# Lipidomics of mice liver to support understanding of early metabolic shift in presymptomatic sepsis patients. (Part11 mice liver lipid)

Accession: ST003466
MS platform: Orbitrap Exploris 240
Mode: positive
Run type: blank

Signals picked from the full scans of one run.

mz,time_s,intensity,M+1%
491.309,1044,5.9e4,-
436.400,1044,5.3e4,-
740.883,1044,5.1e4,-
769.563,1045,6.5e4,-
728.534,1045,6.1e4,-
672.527,1045,5.1e4,-
624.847,1045,4.5e4,-
835.617,1046,8.7e4,-
929.792,1046,8.4e4,73
1024.621,1046,5.4e4,-
413.266,1046,5.3e4,-
659.481,1046,5.2e4,-
578.939,1046,5.2e4,-
791.913,1046,4.9e4,-
735.874,1046,4.8e4,-
543.842,1046,4.8e4,-
856.969,1046,4.6e4,-
964.926,1046,1.8e5,69
913.819,1046,1.8e5,63
950.911,1046,9.8e4,63
775.564,1046,7.1e4,-
1043.772,1046,5.8e4,-
497.424,1046,5.4e4,-
934.879,1046,4.8e4,-
595.372,1046,4.7e4,-
776.573,1047,8.4e4,-
1013.749,1047,7.9e4,-
847.618,1047,5.0e4,-
478.844,1047,4.6e4,-
791.589,1048,9.0e4,-
875.986,1048,7.4e4,-
834.617,1048,5.9e4,-
1101.818,1048,5.6e4,-
731.036,1048,5.5e4,-
477.302,1048,4.8e4,-
436.261,1048,4.6e4,-
1071.793,1048,6.4e4,-
425.364,1048,6.1e4,-
792.576,1048,6.1e4,-
934.686,1048,5.6e4,-
1130.335,1048,4.6e4,-
767.561,1049,7.8e4,63
607.960,1049,6.6e4,-
757.556,1049,6.6e4,-
710.519,1049,6.3e4,-
911.665,1049,6.0e4,-
765.062,1049,5.6e4,-
339.345,1049,4.8e4,-
803.590,1050,1.1e5,-
923.882,1050,7.6e4,-
699.515,1050,5.4e4,-
705.520,1050,5.4e4,-
750.219,1050,5.3e4,-
385.178,1050,5.2e4,-
505.863,1050,5.0e4,-
830.612,1050,6.5e4,-
801.589,1050,5.5e4,-
611.185,1050,5.3e4,-
798.927,1050,5.1e4,-
298.347,1050,5.0e4,-
291.253,1050,4.6e4,-
760.057,1051,7.5e4,-
719.539,1051,6.9e4,-
469.393,1051,6.7e4,-
466.374,1051,5.8e4,-
876.639,1051,5.7e4,-
815.597,1051,5.6e4,-
774.901,1051,5.3e4,-
833.606,1051,5.3e4,-
542.390,1051,4.7e4,-
934.028,1052,7.4e4,-
777.236,1052,6.6e4,-
718.532,1052,6.3e4,-
965.714,1052,6.2e4,-
895.334,1052,5.6e4,-
796.085,1052,5.5e4,111
534.283,1052,4.6e4,-
500.379,1052,4.5e4,-
922.880,1052,1.3e5,-
978.943,1052,9.8e4,53
927.835,1052,9.8e4,54
551.345,1052,4.7e4,-
673.495,1053,5.9e4,-
549.918,1053,5.9e4,-
746.561,1053,5.6e4,-
894.660,1054,6.1e4,123
463.130,1054,5.9e4,-
983.716,1054,4.9e4,-
890.652,1054,4.8e4,-
806.594,1055,8.5e4,-
972.719,1055,6.4e4,-
608.385,1055,5.1e4,-
516.374,1055,5.0e4,-
777.073,1055,5.0e4,-
927.688,1056,8.3e4,-
755.554,1056,8.2e4,-
469.296,1056,6.2e4,-
783.577,1056,5.3e4,-
670.242,1056,5.3e4,-
836.622,1057,8.8e4,-
477.301,1057,7.3e4,-
832.607,1057,6.6e4,-
408.919,1057,6.5e4,-
748.052,1057,6.2e4,-
757.556,1057,5.3e4,-
726.533,1058,8.7e4,-
909.556,1058,5.1e4,-
585.109,1058,4.8e4,-
573.855,1058,4.7e4,-
305.303,1059,6.1e4,-
601.472,1059,5.2e4,-
992.958,1060,1.0e5,73
941.851,1060,9.5e4,-
786.575,1060,6.4e4,-
699.516,1060,6.0e4,-
914.679,1060,5.9e4,-
936.895,1060,1.4e5,75
801.587,1060,8.2e4,-
749.548,1060,6.9e4,-
837.619,1060,6.8e4,-
1014.751,1060,5.8e4,-
978.944,1060,4.6e4,-
372.102,1060,4.6e4,-
1043.273,1061,8.9e4,-
818.593,1061,8.5e4,-
261.131,1061,5.8e4,-
595.371,1061,5.7e4,-
573.441,1061,5.5e4,-
453.398,1061,5.3e4,-
700.520,1061,5.3e4,-
565.855,1061,4.6e4,-
717.522,1061,4.8e4,-
1021.701,1061,4.8e4,-
659.481,1062,7.2e4,-
719.289,1062,6.0e4,-
806.594,1063,6.7e4,-
559.424,1063,6.1e4,-
706.520,1063,5.6e4,-
587.868,1063,5.5e4,-
894.662,1063,4.9e4,-
665.460,1063,4.7e4,-
950.911,1063,1.2e5,58
796.742,1063,9.2e4,-
584.359,1063,5.2e4,-
876.640,1063,5.0e4,-
1034.824,1063,4.9e4,-
1006.974,1064,8.0e4,-
535.335,1064,6.4e4,-
835.617,1064,6.1e4,-
955.867,1065,8.0e4,-
832.239,1065,6.7e4,-
691.507,1065,6.5e4,-
830.609,1065,6.4e4,-
784.574,1065,5.4e4,-
875.318,1065,5.3e4,-
705.520,1065,5.0e4,-
985.729,1065,9.2e4,-
837.291,1065,7.9e4,-
840.625,1065,6.5e4,-
675.509,1065,6.1e4,-
322.210,1065,5.1e4,-
758.055,1065,4.7e4,-
1043.773,1066,8.3e4,-
673.494,1066,7.6e4,-
1007.978,1066,6.4e4,-
609.882,1066,5.4e4,-
229.108,1066,4.8e4,-
725.532,1066,4.6e4,-
972.389,1066,4.6e4,-
767.064,1067,7.0e4,-
824.603,1067,7.0e4,-
631.393,1067,5.4e4,-
498.400,1067,4.6e4,-
780.572,1067,7.0e4,-
895.334,1067,5.7e4,-
309.227,1067,5.1e4,-
979.763,1067,5.0e4,-
763.068,1067,4.8e4,-
469.296,1068,6.5e4,-
779.577,1068,6.0e4,-
477.302,1068,5.1e4,-
529.415,1068,5.0e4,-
607.959,1068,4.5e4,-
848.627,1069,6.9e4,-
406.389,1069,5.1e4,-
1130.335,1069,4.9e4,-
796.582,1069,9.4e4,-
832.607,1069,7.3e4,-
665.460,1069,6.7e4,-
718.531,1069,5.6e4,-
212.143,1069,4.8e4,-
726.533,1070,6.0e4,-
690.269,1070,4.8e4,-
534.284,1070,4.5e4,-
692.836,1071,5.3e4,-
821.606,1071,6.1e4,-
1020.989,1071,5.8e4,84
656.494,1071,5.8e4,-
969.882,1071,5.7e4,-
1014.753,1071,5.2e4,-
535.335,1071,5.1e4,-
653.407,1071,4.8e4,-
413.885,1071,4.7e4,-
818.099,1071,4.6e4,-
964.926,1072,8.9e4,62
791.589,1072,7.8e4,-
788.578,1072,7.4e4,-
1091.744,1072,6.2e4,-
746.561,1072,6.2e4,-
983.717,1072,5.2e4,-
500.379,1072,4.5e4,-
623.804,1073,7.4e4,-
818.276,1073,7.2e4,-
777.234,1073,6.2e4,-
830.608,1073,7.4e4,-
757.556,1073,6.9e4,-
584.358,1073,6.4e4,-
464.431,1073,6.1e4,-
615.455,1073,5.4e4,-
833.605,1073,5.1e4,-
759.901,1074,1.1e5,-
1042.770,1074,7.3e4,-
576.535,1074,6.0e4,-
352.247,1074,4.7e4,-
659.514,1075,5.3e4,-
813.596,1075,5.1e4,-
573.440,1075,4.8e4,-
779.579,1075,6.8e4,-
714.528,1075,6.5e4,-
785.579,1075,6.2e4,-
1024.620,1075,6.1e4,-
301.148,1075,6.1e4,-
775.067,1075,5.1e4,-
700.519,1075,4.9e4,-
658.478,1075,4.8e4,-
710.519,1076,9.2e4,-
799.590,1076,6.9e4,-
864.635,1076,6.2e4,-
914.347,1076,6.0e4,-
634.876,1076,5.8e4,-
743.678,1076,5.4e4,-
261.131,1076,4.7e4,-
760.550,1077,8.6e4,-
801.587,1077,7.7e4,-
585.109,1077,6.8e4,-
740.885,1077,5.2e4,-
800.716,1077,5.0e4,-
298.347,1077,5.0e4,-
587.869,1077,4.8e4,-
691.507,1077,4.7e4,-
890.651,1077,4.6e4,-
228.232,1077,4.9e4,-
920.558,1077,4.7e4,-
956.708,1078,8.2e4,-
702.015,1078,6.2e4,-
584.438,1078,6.2e4,-
573.359,1078,6.1e4,-
603.453,1078,5.3e4,-
911.665,1078,5.2e4,-
309.227,1078,5.1e4,-
549.917,1078,5.0e4,-
1159.356,1078,4.9e4,-
723.582,1078,4.7e4,-
663.166,1079,8.0e4,-
1101.814,1079,5.3e4,-
300.202,1079,5.1e4,-
484.348,1079,4.8e4,-
605.125,1079,4.7e4,-
1071.792,1079,6.8e4,-
979.765,1079,4.5e4,-
408.919,1079,4.5e4,-
776.573,1080,6.5e4,-
728.658,1080,6.1e4,-
825.604,1080,5.4e4,-
352.306,1080,5.1e4,-
705.520,1080,5.1e4,-
818.277,1081,5.1e4,-
631.393,1081,5.0e4,-
780.572,1081,6.2e4,-
682.515,1082,8.3e4,-
965.719,1082,6.2e4,-
557.445,1082,5.8e4,-
732.446,1082,4.7e4,-
806.594,1083,6.8e4,-
769.896,1083,6.2e4,-
764.894,1083,5.6e4,-
775.689,1083,4.9e4,-
673.415,1083,4.6e4,-
714.527,1083,6.8e4,-
521.830,1083,6.3e4,-
983.715,1083,6.1e4,-
792.574,1083,5.9e4,-
745.880,1083,5.8e4,-
964.782,1083,5.8e4,-
804.087,1083,5.3e4,-
763.068,1083,5.1e4,-
516.374,1084,5.7e4,-
541.450,1084,5.4e4,-
631.894,1084,4.6e4,-
585.443,1085,9.3e4,-
731.036,1085,6.5e4,-
675.507,1085,6.3e4,-
756.559,1085,6.1e4,-
972.389,1085,5.6e4,-
611.185,1085,4.6e4,-
832.505,1085,8.4e4,-
661.495,1085,7.5e4,-
607.960,1085,6.3e4,-
793.580,1085,5.9e4,-
1034.822,1085,5.8e4,-
499.816,1085,5.4e4,-
813.595,1085,5.4e4,-
834.614,1085,5.3e4,-
710.395,1086,1.8e5,-
775.066,1086,5.7e4,-
847.619,1086,5.1e4,-
463.130,1086,4.8e4,-
837.291,1087,8.1e4,-
894.662,1087,6.7e4,-
875.317,1087,5.6e4,-
934.029,1087,5.5e4,-
1071.793,1087,4.8e4,-
578.437,1087,7.7e4,-
796.745,1087,6.5e4,-
758.056,1087,6.4e4,-
692.837,1087,6.0e4,-
798.924,1087,5.9e4,-
643.820,1087,5.3e4,-
856.637,1088,9.6e4,-
767.562,1088,7.4e4,-
691.506,1088,7.0e4,-
513.322,1088,6.0e4,-
559.424,1088,5.8e4,-
389.338,1088,5.7e4,-
261.131,1088,5.2e4,-
520.395,1088,4.9e4,-
617.384,1088,4.5e4,-
741.546,1088,6.6e4,-
808.594,1088,6.4e4,-
298.347,1088,5.7e4,-
494.442,1088,5.5e4,-
952.578,1089,8.6e4,-
795.584,1089,7.7e4,-
849.628,1089,6.8e4,-
762.820,1089,6.7e4,-
914.679,1089,6.2e4,-
754.554,1089,5.8e4,-
653.407,1089,5.1e4,-
695.521,1090,7.5e4,-
820.603,1090,7.0e4,-
743.545,1090,1.2e5,-
801.586,1090,7.7e4,-
1101.314,1090,7.3e4,-
1043.773,1090,7.3e4,-
723.582,1090,4.7e4,-
474.380,1091,5.1e4,-
226.159,1091,4.6e4,-
769.566,1092,6.9e4,-
615.453,1092,6.0e4,-
775.064,1092,5.5e4,-
585.109,1092,4.8e4,-
776.473,1092,7.4e4,-
840.625,1092,7.2e4,-
624.472,1092,6.3e4,-
1014.753,1092,5.6e4,-
238.099,1092,5.0e4,-
963.703,1092,4.8e4,-
905.660,1092,4.6e4,-
546.831,1092,4.5e4,-
543.340,1093,1.2e5,-
765.226,1093,4.7e4,-
439.382,1094,8.3e4,-
1076.763,1094,6.1e4,-
787.244,1094,5.8e4,-
402.270,1094,5.5e4,-
491.309,1094,5.0e4,-
792.087,1094,4.6e4,-
252.951,1094,4.5e4,-
761.466,1094,9.0e4,-
206.894,1094,8.6e4,-
710.520,1094,8.2e4,-
832.607,1094,7.7e4,-
333.300,1094,6.7e4,-
505.863,1094,6.4e4,-
763.562,1094,6.0e4,-
535.335,1094,6.0e4,-
1063.786,1094,5.9e4,-
469.296,1094,5.8e4,-
743.677,1094,5.7e4,-
864.636,1094,5.6e4,-
718.530,1094,5.6e4,-
891.645,1094,5.3e4,-
385.178,1094,4.9e4,-
825.106,1094,4.6e4,-
788.578,1095,8.0e4,-
777.235,1095,6.6e4,-
775.688,1095,5.0e4,-
787.077,1096,1.0e5,-
782.582,1096,9.0e4,-
643.819,1096,7.3e4,-
